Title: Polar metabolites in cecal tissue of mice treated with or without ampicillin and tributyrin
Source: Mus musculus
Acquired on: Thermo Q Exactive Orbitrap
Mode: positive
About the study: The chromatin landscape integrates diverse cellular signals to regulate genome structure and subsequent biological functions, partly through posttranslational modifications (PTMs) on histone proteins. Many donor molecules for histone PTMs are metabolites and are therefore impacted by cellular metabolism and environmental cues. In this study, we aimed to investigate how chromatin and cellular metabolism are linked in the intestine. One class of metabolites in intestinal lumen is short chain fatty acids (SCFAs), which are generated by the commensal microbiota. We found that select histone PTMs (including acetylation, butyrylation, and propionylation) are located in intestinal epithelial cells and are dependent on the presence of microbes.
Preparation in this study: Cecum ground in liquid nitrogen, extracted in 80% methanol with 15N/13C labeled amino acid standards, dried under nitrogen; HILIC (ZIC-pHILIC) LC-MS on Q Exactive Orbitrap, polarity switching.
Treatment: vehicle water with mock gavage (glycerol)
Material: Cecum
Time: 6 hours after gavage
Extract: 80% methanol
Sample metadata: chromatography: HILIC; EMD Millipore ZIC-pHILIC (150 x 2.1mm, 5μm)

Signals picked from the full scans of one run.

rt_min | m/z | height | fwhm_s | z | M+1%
8.43 | 224.114 | 5.8e4 | 11 | - | -
8.43 | 101.060 | 5.5e4 | 10 | - | -
8.46 | 116.070 | 4.1e5 | 48 | - | -
8.46 | 217.118 | 1.6e5 | 33 | - | -
8.46 | 296.070 | 1.5e5 | 19 | - | -
8.46 | 191.164 | 1.5e5 | 40 | - | -
8.46 | 95.060 | 1.5e5 | 103 | - | -
8.46 | 137.099 | 1.2e5 | 10 | - | -
8.46 | 186.112 | 1.2e5 | 29 | - | -
8.46 | 178.086 | 9.9e4 | 17 | - | -
8.46 | 156.077 | 8.4e4 | 23 | - | -
8.46 | 160.025 | 8.2e4 | 19 | - | -
8.46 | 193.134 | 7.3e4 | 23 | - | -
8.46 | 269.161 | 6.3e4 | 21 | - | -
8.46 | 311.160 | 5.8e4 | 11 | - | -
8.46 | 611.344 | 8.7e4 | 19 | 1 | 37
8.46 | 609.328 | 6.4e4 | 25 | 1 | 40
8.49 | 298.114 | 1.5e5 | 19 | - | -
8.49 | 168.065 | 1.4e5 | 31 | - | -
8.49 | 157.097 | 7.0e4 | 17 | - | -
8.49 | 145.098 | 6.2e4 | 15 | - | -
8.52 | 218.102 | 2.0e5 | 34 | - | -
8.52 | 225.123 | 1.7e5 | 15 | - | -
8.52 | 224.139 | 1.3e5 | 19 | - | -
8.52 | 166.072 | 8.1e4 | 11 | - | -
8.52 | 228.123 | 5.4e4 | 17 | - | -
8.55 | 155.081 | 4.7e5 | 23 | - | -
8.55 | 219.170 | 4.5e5 | 13 | - | -
8.55 | 170.081 | 2.8e5 | 29 | - | -
8.55 | 194.118 | 2.5e5 | 57 | - | -
8.55 | 160.133 | 1.7e5 | 17 | - | -
8.55 | 77.073 | 1.5e5 | 21 | - | -
8.55 | 246.134 | 7.1e4 | 23 | - | -
8.55 | 195.080 | 5.6e4 | 8 | - | -
8.55 | 301.139 | 5.5e4 | 19 | - | -
8.59 | 59.073 | 6.4e5 | 19 | - | -
8.59 | 134.081 | 5.6e5 | 46 | - | -
8.59 | 100.075 | 5.0e5 | 105 | - | -
8.59 | 200.128 | 3.0e5 | 23 | - | -
8.59 | 108.048 | 2.4e5 | 19 | - | -
8.59 | 259.129 | 2.1e5 | 19 | - | -
8.59 | 210.076 | 2.0e5 | 25 | - | -
8.59 | 114.055 | 2.0e5 | 23 | - | -
8.59 | 158.081 | 1.8e5 | 34 | - | -
8.59 | 276.181 | 1.8e5 | 15 | - | -
8.59 | 203.102 | 1.7e5 | 21 | - | -
8.59 | 139.123 | 1.3e5 | 8 | - | -
8.59 | 162.055 | 1.2e5 | 21 | - | -
8.59 | 103.086 | 1.1e5 | 52 | - | -
8.59 | 128.028 | 9.9e4 | 15 | - | -
8.59 | 124.059 | 8.3e4 | 35 | - | -
8.59 | 89.060 | 8.0e4 | 33 | - | -
8.59 | 191.081 | 7.7e4 | 17 | - | -
8.59 | 131.162 | 7.7e4 | 29 | - | -
8.59 | 237.160 | 7.4e4 | 17 | - | -
8.59 | 101.107 | 7.1e4 | 46 | - | -
8.59 | 89.071 | 6.6e4 | 86 | - | -
8.59 | 143.118 | 5.9e4 | 15 | - | -
8.59 | 216.066 | 5.8e4 | 31 | - | -
8.62 | 200.176 | 6.4e5 | 17 | 1 | 12
8.62 | 176.092 | 3.1e5 | 19 | - | -
8.62 | 210.087 | 6.8e4 | 23 | - | -
8.62 | 147.076 | 6.4e4 | 19 | - | -
8.62 | 222.149 | 6.2e4 | 17 | - | -
8.62 | 283.108 | 6.1e4 | 13 | - | -
8.62 | 155.118 | 5.7e4 | 13 | - | -
8.62 | 202.144 | 5.5e4 | 13 | - | -
8.62 | 146.092 | 5.4e4 | 10 | - | -
8.62 | 504.263 | 3.2e5 | 17 | 1 | 28
8.65 | 276.196 | 4.1e5 | 54 | - | -
8.65 | 163.133 | 3.1e5 | 71 | - | -
8.65 | 116.143 | 1.4e5 | 25 | - | -
8.65 | 182.027 | 1.4e5 | 15 | - | -
8.65 | 244.191 | 1.4e5 | 54 | - | -
8.65 | 178.053 | 6.8e4 | 17 | - | -
8.65 | 180.102 | 6.7e4 | 31 | - | -
8.66 | 449.108 | 7.1e4 | 15 | 1 | 24
8.68 | 144.982 | 4.7e5 | 42 | - | -
8.68 | 164.074 | 4.7e5 | 17 | - | -
8.68 | 164.092 | 2.1e5 | 23 | - | -
8.68 | 117.102 | 1.2e5 | 42 | - | -
8.68 | 130.050 | 7.9e4 | 29 | - | -
8.68 | 178.122 | 7.0e4 | 25 | - | -
8.68 | 210.124 | 6.7e4 | 15 | - | -
8.68 | 261.121 | 6.7e4 | 29 | - | -
8.68 | 168.096 | 6.4e4 | 29 | - | -
8.71 | 148.060 | 9.4e4 | 35 | - | -
8.71 | 182.118 | 6.4e4 | 12 | - | -
8.71 | 167.154 | 5.8e4 | 13 | - | -
8.75 | 85.028 | 5.1e5 | 8 | - | -
8.75 | 106.086 | 4.5e5 | 17 | 1 | 7
8.75 | 160.097 | 2.0e5 | 44 | - | -
8.75 | 257.149 | 1.1e5 | 15 | - | -
8.75 | 88.050 | 9.5e4 | 31 | - | -
8.75 | 132.077 | 7.7e4 | 25 | - | -
8.75 | 202.107 | 7.7e4 | 42 | - | -
8.75 | 87.055 | 5.4e4 | 21 | - | -
8.78 | 149.082 | 2.1e5 | 61 | - | -
8.78 | 136.112 | 1.9e5 | 17 | - | -
8.78 | 338.341 | 1.4e5 | 35 | - | -
8.78 | 242.158 | 1.4e5 | 44 | - | -
8.78 | 228.196 | 1.3e5 | 54 | - | -
8.78 | 242.100 | 1.1e5 | 25 | - | -
8.78 | 120.065 | 1.1e5 | 35 | - | -
8.78 | 256.165 | 1.1e5 | 25 | - | -
8.78 | 96.044 | 8.9e4 | 35 | - | -
8.78 | 342.202 | 8.4e4 | 27 | - | -
8.78 | 116.107 | 8.3e4 | 42 | - | -
8.78 | 277.199 | 8.0e4 | 35 | - | -
8.78 | 113.071 | 7.2e4 | 29 | - | -
8.78 | 462.191 | 1.2e5 | 17 | 1 | 22
8.81 | 232.118 | 4.9e5 | 27 | - | -
8.81 | 75.026 | 4.8e5 | 17 | - | -
8.81 | 172.133 | 4.1e5 | 59 | - | -
8.81 | 157.170 | 3.2e5 | 50 | - | -
8.81 | 228.098 | 3.0e5 | 19 | - | -
8.81 | 172.116 | 2.9e5 | 100 | - | -
8.81 | 313.139 | 1.2e5 | 21 | - | -
8.81 | 315.158 | 1.0e5 | 27 | - | -
8.81 | 226.108 | 9.3e4 | 27 | - | -
8.81 | 168.077 | 5.9e4 | 27 | - | -
8.82 | 538.222 | 1.0e5 | 17 | 1 | 30
8.84 | 60.081 | 2.9e5 | 13 | - | -
8.84 | 260.149 | 2.1e5 | 19 | - | -
8.84 | 142.050 | 1.1e5 | 15 | - | -
8.84 | 100.039 | 9.4e4 | 36 | - | -
8.84 | 192.105 | 8.5e4 | 12 | - | -
8.84 | 231.113 | 8.3e4 | 13 | - | -
8.84 | 64.016 | 6.3e4 | 19 | - | -
8.84 | 109.101 | 6.3e4 | 29 | - | -
8.84 | 304.150 | 5.5e4 | 21 | - | -
8.84 | 106.075 | 5.3e4 | 33 | - | -
8.87 | 114.091 | 5.2e5 | 65 | - | -
8.87 | 135.101 | 3.6e5 | 166 | - | -
8.87 | 154.050 | 3.5e5 | 21 | - | -
8.87 | 129.066 | 3.2e5 | 21 | - | -
8.87 | 184.064 | 2.0e5 | 19 | - | -
8.87 | 278.160 | 2.0e5 | 23 | - | -
8.87 | 240.142 | 1.4e5 | 40 | - | -
8.87 | 279.134 | 1.3e5 | 35 | - | -
8.87 | 113.054 | 1.2e5 | 21 | - | -
8.87 | 204.029 | 1.0e5 | 10 | - | -
8.87 | 232.041 | 8.9e4 | 13 | - | -
8.87 | 122.081 | 8.1e4 | 33 | - | -
8.87 | 190.098 | 7.4e4 | 12 | - | -
8.87 | 128.143 | 6.9e4 | 8 | - | -
8.87 | 278.211 | 6.9e4 | 21 | - | -
8.87 | 434.196 | 6.9e4 | 11 | - | -
8.91 | 146.980 | 2.4e5 | 42 | - | -
8.91 | 152.071 | 2.0e5 | 19 | - | -
8.91 | 132.065 | 1.3e5 | 31 | - | -
8.91 | 84.055 | 1.2e5 | 33 | - | -
8.91 | 226.180 | 1.0e5 | 46 | - | -
8.91 | 276.101 | 9.6e4 | 15 | - | -
8.91 | 117.102 | 9.6e4 | 11 | - | -
8.91 | 233.121 | 6.5e4 | 19 | - | -
8.94 | 287.124 | 2.9e5 | 15 | - | -
8.94 | 261.094 | 1.0e5 | 25 | - | -
8.94 | 138.066 | 8.1e4 | 31 | - | -
8.94 | 112.075 | 6.1e4 | 13 | - | -
8.94 | 132.077 | 5.8e4 | 8 | - | -
8.97 | 138.034 | 4.3e5 | 19 | - | -
8.97 | 140.071 | 3.5e5 | 6 | - | -
8.97 | 192.065 | 3.1e5 | 36 | - | -
8.97 | 297.144 | 2.2e5 | 17 | - | -
8.97 | 155.107 | 1.1e5 | 52 | - | -
8.97 | 195.122 | 9.2e4 | 42 | - | -
8.97 | 206.102 | 8.7e4 | 15 | - | -
8.97 | 71.872 | 6.6e4 | 10 | - | -
8.97 | 101.115 | 6.3e4 | 13 | - | -
9.00 | 250.051 | 6.4e5 | 54 | - | -
9.00 | 88.021 | 6.0e5 | 19 | - | -
9.00 | 118.122 | 4.5e5 | 10 | - | -
9.00 | 84.081 | 2.8e5 | 19 | - | -
9.00 | 148.097 | 2.6e5 | 17 | - | -
9.00 | 162.076 | 2.4e5 | 27 | - | -
9.00 | 148.043 | 1.8e5 | 17 | - | -
9.00 | 152.107 | 1.7e5 | 10 | - | -
9.00 | 129.138 | 1.6e5 | 29 | - | -
9.00 | 187.108 | 1.5e5 | 19 | - | -
9.00 | 115.123 | 1.5e5 | 36 | - | -
9.00 | 158.154 | 1.3e5 | 57 | - | -
9.00 | 144.065 | 1.3e5 | 36 | - | -
9.00 | 256.097 | 1.3e5 | 8 | - | -
9.00 | 188.092 | 1.3e5 | 8 | - | -
9.00 | 126.055 | 1.2e5 | 19 | - | -
9.00 | 84.044 | 1.1e5 | 63 | - | -
9.00 | 234.097 | 7.0e4 | 10 | - | -
9.03 | 173.092 | 4.1e5 | 15 | - | -
9.03 | 134.117 | 3.2e5 | 19 | - | -
9.03 | 216.098 | 3.0e5 | 15 | - | -
9.03 | 154.072 | 2.4e5 | 15 | - | -
9.03 | 162.112 | 2.2e5 | 19 | - | -
9.03 | 172.097 | 1.7e5 | 40 | - | -
9.03 | 245.113 | 1.5e5 | 13 | - | -
9.03 | 196.080 | 1.1e5 | 25 | - | -
9.04 | 839.462 | 2.0e5 | 15 | 1 | 7
9.04 | 839.663 | 1.6e5 | 15 | - | -
9.04 | 839.262 | 1.5e5 | 17 | 1 | 28
9.04 | 621.292 | 1.1e5 | 25 | 1 | 41
9.04 | 839.863 | 1.1e5 | 17 | - | -
9.04 | 839.061 | 7.2e4 | 15 | - | -
9.04 | 699.720 | 6.9e4 | 17 | - | -
9.04 | 840.063 | 6.8e4 | 15 | - | -
9.07 | 60.081 | 3.6e5 | 10 | - | -
9.07 | 102.091 | 2.8e5 | 25 | - | -
9.07 | 103.054 | 2.7e5 | 17 | - | -
9.07 | 79.021 | 2.2e5 | 186 | - | -
9.07 | 56.050 | 1.9e5 | 19 | - | -
9.07 | 191.111 | 1.8e5 | 57 | - | -
9.07 | 604.327 | 1.9e5 | 32 | 1 | 31
9.07 | 512.322 | 5.5e4 | 13 | 1 | 26
9.10 | 175.110 | 4.6e5 | 13 | - | -
9.10 | 146.081 | 2.2e5 | 23 | - | -
9.10 | 478.097 | 5.3e4 | 25 | - | -
9.13 | 207.130 | 4.0e5 | 15 | - | -
9.13 | 149.060 | 2.7e5 | 13 | - | -
9.13 | 260.160 | 2.6e5 | 48 | - | -
9.13 | 207.113 | 2.4e5 | 11 | - | -
9.13 | 107.049 | 2.2e5 | 6 | - | -
9.13 | 176.139 | 1.7e5 | 6 | - | -
9.13 | 86.031 | 1.6e5 | 8 | - | -
9.16 | 204.218 | 2.5e5 | 19 | - | -
9.19 | 145.049 | 6.9e5 | 19 | - | -
9.19 | 102.091 | 4.0e5 | 15 | - | -
9.19 | 118.044 | 2.9e5 | 11 | - | -
9.22 | 263.197 | 3.1e5 | 11 | - | -
9.26 | 166.107 | 5.3e5 | 23 | - | -
9.29 | 118.128 | 2.9e5 | 21 | - | -
9.32 | 147.115 | 4.5e5 | 13 | - | -
9.32 | 152.107 | 4.0e5 | 15 | - | -
9.32 | 288.192 | 2.0e5 | 8 | - | -
9.35 | 120.093 | 4.2e5 | 10 | - | -
9.35 | 242.100 | 3.6e5 | 15 | - | -
9.35 | 202.180 | 2.2e5 | 101 | - | -
9.35 | 158.081 | 1.5e5 | 30 | - | -
9.38 | 226.107 | 2.1e5 | 13 | - | -
9.38 | 296.089 | 1.9e5 | 38 | - | -
9.38 | 212.139 | 1.7e5 | 17 | - | -
9.38 | 111.055 | 1.7e5 | 74 | - | -
9.38 | 240.123 | 1.6e5 | 6 | - | -
9.38 | 131.090 | 1.2e5 | 28 | - | -
9.38 | 127.086 | 1.1e5 | 74 | - | -
9.39 | 472.245 | 2.6e5 | 15 | 1 | 28
9.41 | 173.128 | 7.0e5 | 13 | - | -
9.41 | 202.118 | 5.5e5 | 15 | - | -
9.41 | 153.139 | 4.9e5 | 15 | - | -
9.41 | 171.076 | 3.3e5 | 49 | - | -
9.41 | 133.099 | 3.0e5 | 15 | - | -
9.41 | 138.116 | 2.9e5 | 13 | - | -
9.41 | 190.050 | 2.6e5 | 11 | - | -
9.41 | 370.233 | 2.2e5 | 11 | - | -
9.41 | 218.085 | 1.9e5 | 13 | - | -
9.41 | 84.081 | 1.9e5 | 38 | - | -
9.41 | 158.117 | 1.8e5 | 8 | - | -
9.41 | 214.099 | 1.3e5 | 97 | - | -
9.41 | 102.066 | 1.3e5 | 6 | - | -
9.41 | 264.134 | 9.1e4 | 10 | - | -
9.41 | 277.199 | 8.4e4 | 11 | - | -
9.42 | 602.311 | 1.4e5 | 34 | 1 | 34
9.42 | 839.663 | 1.0e5 | 23 | - | -
9.42 | 593.334 | 9.2e4 | 21 | 1 | 35
9.42 | 456.236 | 5.4e4 | 15 | 1 | 24
9.45 | 186.112 | 6.3e5 | 17 | - | -
9.45 | 203.103 | 1.5e5 | 21 | - | -
9.45 | 110.071 | 5.6e4 | 8 | - | -
9.45 | 591.318 | 8.3e4 | 25 | - | -
9.45 | 839.863 | 6.4e4 | 23 | - | -
9.48 | 194.129 | 3.3e5 | 17 | - | -
9.48 | 300.120 | 1.9e5 | 15 | - | -
9.48 | 200.092 | 1.7e5 | 28 | - | -
9.48 | 195.088 | 1.2e5 | 38 | - | -
9.48 | 151.096 | 1.0e5 | 95 | - | -
9.48 | 839.463 | 1.0e5 | 25 | 1 | 8
9.51 | 171.149 | 2.2e5 | 17 | - | -
9.51 | 217.154 | 8.8e4 | 27 | - | -
9.51 | 175.108 | 7.9e4 | 13 | - | -
9.51 | 246.145 | 6.6e4 | 13 | - | -
9.52 | 613.282 | 1.4e5 | 21 | 1 | 31
9.52 | 480.220 | 7.4e4 | 15 | 1 | 22
9.54 | 288.228 | 2.8e5 | 19 | - | -
9.54 | 182.081 | 1.6e5 | 23 | - | -
9.54 | 175.071 | 1.4e5 | 11 | - | -
9.54 | 218.139 | 1.4e5 | 15 | - | -
9.54 | 373.155 | 1.2e5 | 21 | - | -
9.54 | 230.102 | 8.6e4 | 25 | - | -
9.54 | 89.060 | 7.8e4 | 78 | - | -
9.54 | 89.071 | 7.4e4 | 9 | - | -
9.54 | 238.118 | 6.8e4 | 19 | - | -
9.54 | 132.077 | 6.1e4 | 8 | - | -
9.54 | 139.046 | 5.8e4 | 13 | - | -
9.54 | 256.165 | 5.5e4 | 8 | - | -
9.55 | 515.219 | 6.8e4 | 23 | 1 | 24
9.55 | 515.356 | 5.4e4 | 19 | 1 | 26
9.57 | 94.065 | 1.8e5 | 17 | - | -
9.57 | 139.050 | 1.6e5 | 25 | - | -
9.57 | 145.119 | 1.5e5 | 9 | - | -
9.57 | 182.056 | 1.4e5 | 19 | - | -
9.57 | 196.080 | 7.3e4 | 32 | - | -
9.57 | 137.098 | 5.5e4 | 13 | - | -
9.60 | 157.170 | 3.0e5 | 55 | - | -
9.60 | 270.085 | 2.9e5 | 17 | - | -
9.60 | 178.072 | 1.9e5 | 21 | - | -
9.60 | 133.049 | 8.5e4 | 17 | - | -
9.60 | 119.070 | 8.2e4 | 15 | - | -
9.60 | 152.071 | 7.6e4 | 15 | - | -
9.60 | 76.076 | 6.3e4 | 55 | - | -
9.60 | 103.039 | 5.8e4 | 17 | - | -
9.61 | 502.158 | 2.1e5 | 27 | 1 | 19
9.61 | 480.176 | 1.9e5 | 21 | 1 | 22
9.61 | 439.194 | 7.4e4 | 21 | 1 | 25
9.64 | 372.151 | 6.6e5 | 21 | - | -
9.64 | 165.076 | 3.7e5 | 23 | - | -
9.64 | 182.102 | 2.8e5 | 21 | - | -
9.64 | 258.206 | 2.3e5 | 19 | - | -
9.64 | 314.146 | 9.9e4 | 17 | - | -
9.64 | 103.131 | 8.1e4 | 19 | - | -
9.64 | 618.306 | 2.6e5 | 42 | - | -
9.64 | 545.154 | 9.5e4 | 13 | 1 | 27
9.64 | 443.229 | 7.2e4 | 17 | 1 | 22
9.67 | 160.097 | 2.2e5 | 28 | - | -
9.67 | 133.072 | 9.6e4 | 11 | - | -
9.67 | 101.071 | 7.9e4 | 94 | - | -
9.67 | 69.070 | 7.6e4 | 8 | - | -
9.67 | 523.215 | 7.6e4 | 15 | 1 | 42
9.67 | 480.201 | 7.2e4 | 28 | 1 | 34
9.70 | 271.093 | 3.0e5 | 21 | - | -
9.70 | 146.081 | 2.4e5 | 36 | - | -
9.70 | 142.086 | 1.5e5 | 34 | - | -
9.70 | 228.196 | 1.3e5 | 93 | - | -
9.70 | 147.065 | 1.2e5 | 15 | - | -
9.70 | 291.137 | 1.1e5 | 17 | - | -
9.70 | 139.052 | 1.0e5 | 15 | - | -
9.70 | 192.050 | 8.8e4 | 17 | - | -
9.70 | 213.094 | 8.4e4 | 11 | - | -
9.70 | 256.165 | 6.7e4 | 76 | - | -
9.70 | 196.108 | 6.5e4 | 9 | - | -
9.70 | 62.060 | 6.2e4 | 30 | - | -
9.70 | 227.139 | 6.0e4 | 11 | - | -
9.73 | 218.113 | 3.3e5 | 15 | - | -
9.73 | 296.116 | 2.7e5 | 19 | - | -
9.73 | 255.134 | 1.6e5 | 15 | - | -
9.73 | 292.073 | 1.4e5 | 30 | - | -
9.73 | 237.123 | 1.1e5 | 15 | - | -
9.73 | 152.057 | 1.0e5 | 13 | - | -
9.73 | 174.076 | 1.0e5 | 28 | - | -
9.73 | 332.096 | 9.2e4 | 25 | - | -
9.73 | 80.049 | 9.2e4 | 38 | - | -
9.73 | 195.123 | 8.6e4 | 17 | - | -
9.73 | 226.119 | 7.5e4 | 17 | - | -
9.73 | 149.117 | 5.6e4 | 8 | - | -
9.74 | 619.309 | 8.8e4 | 42 | - | -
9.76 | 174.124 | 5.4e5 | 15 | - | -
9.76 | 143.154 | 4.6e5 | 61 | - | -
9.76 | 209.092 | 3.9e5 | 17 | - | -
9.76 | 178.053 | 3.8e5 | 19 | - | -
9.76 | 400.182 | 2.9e5 | 13 | - | -
9.76 | 278.106 | 2.7e5 | 17 | - | -
9.76 | 149.082 | 2.4e5 | 107 | - | -
9.76 | 199.063 | 2.1e5 | 17 | - | -
9.76 | 305.124 | 1.3e5 | 17 | - | -
9.76 | 297.144 | 1.2e5 | 21 | - | -
9.76 | 100.039 | 8.0e4 | 90 | - | -
9.76 | 173.092 | 7.3e4 | 11 | - | -
9.76 | 142.123 | 6.2e4 | 17 | - | -
9.76 | 131.162 | 5.8e4 | 61 | - | -
9.76 | 168.077 | 5.3e4 | 57 | - | -
9.77 | 757.332 | 1.1e5 | 13 | 1 | 44
9.77 | 490.277 | 5.7e4 | 21 | 1 | 27
9.79 | 100.050 | 2.4e5 | 19 | - | -
9.79 | 244.191 | 1.3e5 | 97 | - | -
9.79 | 134.109 | 9.6e4 | 15 | - | -
9.79 | 192.065 | 6.4e4 | 15 | - | -
9.79 | 115.075 | 5.7e4 | 11 | - | -
9.82 | 69.070 | 3.5e5 | 13 | - | -
9.82 | 258.108 | 2.3e5 | 21 | - | -
9.82 | 130.050 | 2.0e5 | 11 | - | -
9.82 | 138.116 | 1.9e5 | 19 | - | -
9.82 | 210.095 | 6.0e4 | 11 | - | -
9.83 | 506.279 | 5.4e5 | 21 | 1 | 27
9.86 | 243.134 | 2.5e5 | 17 | - | -
9.86 | 340.103 | 2.0e5 | 15 | - | -
9.86 | 408.311 | 2.0e5 | 23 | - | -
9.86 | 156.065 | 1.9e5 | 36 | - | -
9.86 | 99.055 | 1.8e5 | 99 | - | -
9.86 | 373.273 | 1.5e5 | 21 | 1 | 29
9.86 | 126.066 | 1.3e5 | 23 | - | -
9.86 | 343.189 | 6.5e4 | 15 | - | -
9.86 | 316.154 | 5.4e4 | 15 | - | -
9.86 | 620.346 | 2.3e5 | 11 | 1 | 36
9.86 | 522.379 | 6.1e4 | 11 | 1 | 34
9.89 | 144.102 | 6.1e5 | 21 | 1 | 8
9.89 | 353.192 | 3.5e5 | 13 | - | -
9.89 | 58.065 | 1.7e5 | 8 | - | -
9.89 | 245.186 | 7.6e4 | 17 | - | -
9.89 | 105.067 | 5.8e4 | 25 | - | -
9.89 | 753.656 | 8.1e4 | 40 | 2 | 63
9.92 | 194.102 | 2.2e5 | 19 | - | -
9.92 | 209.128 | 1.0e5 | 19 | - | -
9.92 | 189.087 | 1.0e5 | 21 | - | -
